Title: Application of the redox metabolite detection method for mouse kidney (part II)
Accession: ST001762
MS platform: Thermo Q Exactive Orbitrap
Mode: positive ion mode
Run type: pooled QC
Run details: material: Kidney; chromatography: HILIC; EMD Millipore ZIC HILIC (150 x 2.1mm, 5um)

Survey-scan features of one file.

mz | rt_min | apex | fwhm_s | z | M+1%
211.169 | 8.65 | 5.4e4 | 39 | - | -
229.058 | 8.65 | 4.9e4 | 9 | - | -
233.149 | 8.65 | 4.6e4 | 12 | - | -
438.379 | 8.65 | 4.4e4 | 24 | - | -
143.995 | 8.65 | 4.4e4 | 12 | - | -
201.160 | 8.65 | 4.1e4 | 27 | - | -
186.185 | 8.65 | 3.6e4 | 12 | - | -
303.155 | 8.67 | 8.8e4 | 13 | - | -
193.095 | 8.67 | 7.3e4 | 15 | - | -
357.063 | 8.67 | 5.8e4 | 7 | - | -
888.480 | 8.67 | 5.5e4 | 12 | - | -
130.123 | 8.67 | 5.3e4 | 28 | - | -
294.206 | 8.67 | 4.3e4 | 34 | - | -
349.100 | 8.67 | 3.8e4 | 12 | - | -
213.098 | 8.70 | 3.9e5 | 56 | - | -
74.060 | 8.70 | 1.8e5 | 18 | - | -
214.091 | 8.70 | 1.8e5 | 54 | - | -
188.176 | 8.70 | 1.6e5 | 134 | - | -
822.182 | 8.70 | 1.5e5 | 9 | - | -
180.978 | 8.70 | 1.5e5 | 19 | - | -
194.033 | 8.70 | 1.3e5 | 10 | - | -
164.029 | 8.70 | 1.3e5 | 15 | - | -
252.144 | 8.70 | 1.2e5 | 15 | - | -
399.032 | 8.70 | 1.1e5 | 13 | - | -
203.049 | 8.70 | 1.0e5 | 10 | - | -
139.050 | 8.70 | 1.0e5 | 46 | - | -
236.998 | 8.70 | 9.0e4 | 10 | - | -
294.109 | 8.70 | 7.7e4 | 12 | - | -
144.138 | 8.70 | 7.1e4 | 40 | - | -
493.350 | 8.70 | 7.0e4 | 21 | - | -
213.160 | 8.70 | 6.4e4 | 40 | - | -
399.081 | 8.70 | 6.0e4 | 12 | - | -
216.066 | 8.70 | 5.9e4 | 13 | - | -
243.074 | 8.70 | 5.6e4 | 15 | - | -
131.118 | 8.70 | 5.6e4 | 42 | - | -
221.085 | 8.70 | 5.4e4 | 7 | - | -
221.063 | 8.70 | 5.4e4 | 9 | - | -
364.136 | 8.70 | 5.2e4 | 13 | - | -
417.040 | 8.70 | 4.7e4 | 27 | - | -
250.051 | 8.72 | 2.8e5 | 40 | - | -
